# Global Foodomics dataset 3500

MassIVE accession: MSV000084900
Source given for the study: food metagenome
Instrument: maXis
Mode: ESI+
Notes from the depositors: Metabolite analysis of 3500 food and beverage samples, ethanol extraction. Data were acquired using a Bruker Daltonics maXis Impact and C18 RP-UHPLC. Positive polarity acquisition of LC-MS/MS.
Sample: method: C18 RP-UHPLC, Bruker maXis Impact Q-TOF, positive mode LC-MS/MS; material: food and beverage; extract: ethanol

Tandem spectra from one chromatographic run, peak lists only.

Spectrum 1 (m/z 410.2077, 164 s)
110.0721:100 235.1194:16 392.6961:15 70.0671:12 183.1506:12 245.1143:12 330.1920:11 308.6698:10 252.1079:9 325.1848:8 101.0712:8 300.1553:7 364.1876:7 224.1131:6 393.1986:6 207.0858:5 350.1851:5 111.0746:5 211.1445:5 309.1709:5 364.6880:5 235.0854:4

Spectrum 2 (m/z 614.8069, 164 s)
245.1129:100 110.0716:41 614.8062:35 392.6964:27 393.1942:21 235.1190:20 332.1411:20 246.1175:16 364.1884:14 492.7552:13 483.7451:12 462.2497:11 484.2419:11 185.0944:10 308.6735:9 157.0959:9 599.2963:7 325.1842:7 330.1919:7 434.2512:7 590.3134:7 348.2018:6

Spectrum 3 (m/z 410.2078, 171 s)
110.0718:100 235.1187:23 392.6980:18 245.1125:15 330.1961:14 70.0669:14 224.1125:13 183.1479:12 111.0733:10 364.1853:10 252.1086:10 286.1577:8 308.6696:8 393.1969:7 325.1891:7 84.0463:6 211.1430:6 86.0976:6 101.0685:6 300.1575:6 309.1698:5 355.1821:5

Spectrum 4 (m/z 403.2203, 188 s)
110.0720:100 231.1232:49 70.0673:29 183.1490:25 251.1563:25 382.2563:21 246.1647:19 252.1083:19 84.0455:18 325.1909:16 254.1618:14 235.0837:13 365.2282:13 271.1901:13 176.1189:12 101.0725:12 112.0888:12 294.6894:12 245.1125:12 86.0964:12 351.2325:11 240.1372:11

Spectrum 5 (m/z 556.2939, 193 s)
230.1141:100 231.1234:56 110.0720:22 213.0884:21 266.1613:18 227.1025:14 462.2488:10 70.0664:9 129.1025:8 232.1266:8 133.0606:8 199.1072:7 252.1102:6 325.1870:6 434.2518:5 84.0825:5 249.1346:5 547.7941:5 314.1335:5 479.2703:5 183.1505:4 266.1262:4

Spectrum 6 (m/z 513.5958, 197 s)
230.1139:100 110.0716:64 392.6964:30 213.0874:23 235.1201:20 227.1033:19 70.0667:16 483.7503:16 462.2477:15 393.1951:15 492.7544:14 330.1924:13 199.1086:13 364.1863:13 133.0610:13 435.2415:12 231.1165:11 325.1874:11 308.6692:10 484.2499:10 493.2549:9 434.2514:9

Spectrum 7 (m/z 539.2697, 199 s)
230.1138:100 245.1136:65 110.0720:49 519.3133:26 266.1243:22 476.7831:21 523.2604:21 155.0936:20 186.0858:18 490.7843:17 231.1179:16 491.3210:16 183.1496:16 213.0888:15 249.1044:15 436.2304:14 199.1097:14 251.1529:14 70.0666:13 477.2885:12 505.2499:12 227.1015:11

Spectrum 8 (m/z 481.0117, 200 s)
230.1139:100 110.0710:46 213.0854:36 231.1221:31 70.0669:29 476.7838:28 252.1114:16 227.1037:13 251.1585:13 183.1471:12 133.0617:12 254.1607:11 351.2321:11 72.0826:11 397.2519:10 449.9214:10 226.1565:10 235.0818:10 365.2318:10 155.0942:10 199.1076:10 382.2579:10

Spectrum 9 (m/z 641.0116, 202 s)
230.1130:100 213.0871:11 231.1168:10 583.8235:9 583.3202:8 133.0614:8 490.7829:7 476.7794:7 519.3223:7 491.2822:6 227.1026:6 185.0905:6 491.3129:5 554.8085:5 110.0721:5 555.3103:4 626.3684:4 625.8598:4 499.2992:4 546.2958:4 254.1605:4 617.3591:4

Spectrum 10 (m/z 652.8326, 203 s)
230.1139:100 231.1166:14 213.0864:12 365.1945:11 493.2519:8 70.0661:6 550.2715:6 227.1047:5 133.0616:5 110.0717:5 266.1245:4 382.2207:4 329.1840:4 314.1345:3 523.2619:3 280.1039:3 380.1724:3 347.1823:3 424.2246:2 635.3553:2 436.2260:2 252.1086:2

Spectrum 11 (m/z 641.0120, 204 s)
230.1132:100 231.1198:15 213.0876:15 227.1035:12 583.3195:12 499.2989:10 554.8048:10 476.7870:9 519.3132:8 133.0597:8 490.7790:8 583.8214:7 70.0670:7 555.3096:6 110.0715:6 382.2532:5 314.1325:5 625.8463:4 329.1809:4 626.3655:4 254.1616:4 491.2813:4

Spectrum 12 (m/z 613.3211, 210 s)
143.1185:100 363.1743:76 201.0878:54 200.1036:48 528.2675:40 218.1144:39 363.6776:37 249.1270:33 171.1121:26 497.2464:25 405.7168:25 483.7441:24 528.7708:23 480.2169:20 183.1502:18 600.2919:17 101.0721:15 428.2405:14 315.1475:14 349.1761:12 484.2462:12 519.7574:12

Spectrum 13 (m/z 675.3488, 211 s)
231.1231:100 212.1014:86 428.2505:82 218.1134:67 183.1491:61 339.2036:58 266.1614:55 344.1271:44 200.1030:43 341.1455:42 669.8452:39 211.1450:36 227.1042:33 672.3810:33 201.0880:33 670.3528:31 247.0750:28 219.0790:28 456.1695:27 586.2817:27 455.1918:26 110.0723:25

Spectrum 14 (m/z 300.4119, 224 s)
110.0719:100 120.0811:78 211.1202:51 228.1456:29 235.1179:26 207.1247:22 103.0554:20 169.1049:13 185.1065:12 217.1056:10 162.1041:9 286.1631:9 212.1213:7 191.1262:6 249.1476:6 166.0647:5 111.0726:5 208.1278:5 70.0676:5 115.0914:4 152.0714:4 83.0595:4

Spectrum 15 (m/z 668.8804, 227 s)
173.1293:100 201.1240:54 226.1188:47 665.8561:43 226.1543:43 354.2153:35 201.0885:33 129.1035:29 200.1052:28 453.2834:24 666.3625:24 169.1349:22 438.3108:22 101.0723:19 552.3486:18 666.8566:17 70.0678:17 198.1232:16 240.1364:12 115.0846:12 86.0971:12 634.4193:12

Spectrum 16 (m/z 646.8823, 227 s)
244.1296:100 147.0767:23 226.1552:15 245.1324:13 173.1288:11 201.1242:8 634.4293:8 227.1026:6 438.3081:5 130.0501:4 325.2242:3 635.4309:3 70.0668:3 216.0983:3 129.1026:3 398.2041:2 227.1586:2 288.1563:2

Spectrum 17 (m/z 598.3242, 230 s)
212.1039:100 341.1466:81 519.3151:58 455.1892:53 490.7809:48 583.8220:45 583.3185:45 86.0977:40 227.1035:40 110.0718:37 554.8085:34 70.0666:34 476.7836:31 531.6227:31 184.1083:29 167.0824:27 244.0942:25 477.2828:24 449.9171:23 132.1020:23 491.2800:22 531.2865:21

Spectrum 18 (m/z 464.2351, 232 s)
212.0994:100 201.1205:86 341.1392:82 455.1800:47 183.1089:32 136.0731:27 184.1055:27 244.0915:27 167.0782:22 226.0806:21 86.0950:18 132.0982:17 342.1449:17 313.1449:17 156.0993:17 438.1541:15 410.1589:14 202.1231:14 129.1018:14 102.0543:13 456.1742:13 393.1341:13

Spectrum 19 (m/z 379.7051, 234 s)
245.1121:100 171.1480:99 199.1428:84 217.1319:60 120.0800:55 70.0662:47 141.1013:45 169.0960:43 72.0815:28 270.1790:19 252.1683:18 174.1263:12 246.1153:11 200.1460:11 227.1010:10 172.1515:10 218.1347:9 148.0592:8 296.1581:8 169.1324:8 171.1113:8 153.1013:7

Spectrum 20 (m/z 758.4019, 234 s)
245.1120:100 489.2305:38 217.1320:15 758.4016:14 560.2667:14 246.1153:12 199.1425:12 490.2336:10 392.1786:9 514.2982:8 270.1791:8 316.1629:8 169.0960:7 367.2305:7 486.3033:5 171.1480:5 296.1580:5 561.2693:5 288.1684:3 515.3009:3 372.2251:2 120.0800:2

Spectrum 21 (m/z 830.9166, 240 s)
699.3663:100 341.1451:80 455.1874:77 637.3051:65 252.1089:55 212.1030:49 700.3691:45 568.2737:45 550.2724:44 765.3715:37 380.1688:33 682.3406:32 765.8706:30 830.9135:25 437.1882:25 638.3078:25 456.1882:22 245.1866:21 708.8268:21 438.1613:20 619.2947:19 200.1388:18

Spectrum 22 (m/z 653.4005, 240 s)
651.3458:100 244.1296:52 552.3496:30 226.1169:25 354.2146:24 129.1010:24 226.1532:23 453.2810:23 86.0979:19 147.0785:16 553.3522:15 201.1223:14 173.1293:13 535.3600:13 169.1323:12 398.2400:11 438.3094:9 110.0749:9 197.1273:7 529.2974:7 555.2924:7 216.0952:7

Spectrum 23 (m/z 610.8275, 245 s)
231.1246:100 266.1616:56 110.0725:41 212.1028:34 501.7747:26 502.2715:24 227.1032:24 129.1021:24 435.2746:21 556.8059:21 557.3030:19 84.0815:18 70.0668:17 322.1891:15 244.0910:15 548.3535:14 305.1590:14 184.1066:13 185.0925:13 462.2435:13 252.1092:13 249.1323:12

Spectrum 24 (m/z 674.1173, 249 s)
605.8038:100 655.3359:71 501.7727:69 279.1349:61 227.1021:60 606.3049:58 110.0718:54 392.6988:45 492.7561:45 493.2549:44 86.0976:43 244.0919:40 655.8371:39 502.2773:36 129.1013:35 326.1752:34 483.7476:32 235.1191:30 185.0928:30 358.1378:29 393.1986:29 435.2428:29

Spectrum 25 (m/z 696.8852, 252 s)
169.1335:100 568.3345:73 230.1137:71 197.1286:59 258.1084:59 212.1034:54 568.8370:47 687.8793:45 688.3793:41 240.0978:40 213.0878:35 338.1367:35 437.2031:31 310.2133:24 696.8880:23 409.2088:23 569.3372:20 195.0746:20 167.0816:18 241.0811:18 355.1604:17 116.0712:15

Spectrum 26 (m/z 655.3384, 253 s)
252.1087:100 501.7720:83 637.3081:62 619.2933:57 502.2728:57 227.1020:52 550.2718:43 380.1657:42 437.1897:42 235.0824:32 70.0665:29 341.1447:28 638.3058:28 522.2750:26 199.1071:25 212.1025:25 244.0932:25 143.1190:25 620.2942:24 224.1128:23 455.1859:21 314.1372:21

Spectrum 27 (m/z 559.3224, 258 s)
185.1654:100 244.0931:49 86.0976:40 213.1600:31 358.1362:29 435.2717:26 228.1345:22 322.1877:22 216.0986:17 72.0823:17 548.3555:16 305.1615:16 200.1399:14 471.2201:13 186.1680:12 357.1773:11 253.1654:9 226.0826:9 183.1129:8 341.1096:8 288.2029:8 327.2030:7

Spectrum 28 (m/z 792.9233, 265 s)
227.1032:100 664.3542:68 326.1714:51 314.1327:51 664.8587:37 583.3069:31 171.1125:30 143.1179:29 665.3586:23 501.7724:23 258.1453:21 708.3694:20 199.1075:20 185.0927:19 707.8710:17 413.2051:17 385.2104:14 484.2378:14 792.9230:13 296.1231:13 502.2740:13 327.1753:13

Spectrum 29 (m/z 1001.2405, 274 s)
997.6194:100 998.6232:83 1001.2403:52 999.6271:31 870.4942:23 870.8207:19 354.2148:13 245.1875:13 787.4816:11 847.1481:11 920.1861:11 226.1541:10 738.4598:10 871.1625:10 737.4389:10 919.8423:10 737.9398:9 957.5468:9 201.1274:9 120.0820:8 846.8104:8 786.9740:7

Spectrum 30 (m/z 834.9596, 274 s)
292.1298:100 136.0760:72 229.1549:68 834.9583:67 421.1723:65 181.0976:49 624.8773:30 169.1338:24 625.3785:24 197.1285:22 275.1027:19 293.1330:19 258.1085:16 422.1751:15 730.3754:13 264.1343:12 617.2923:11 689.3986:10 686.3981:10 625.8792:9 310.2125:9 689.8998:9
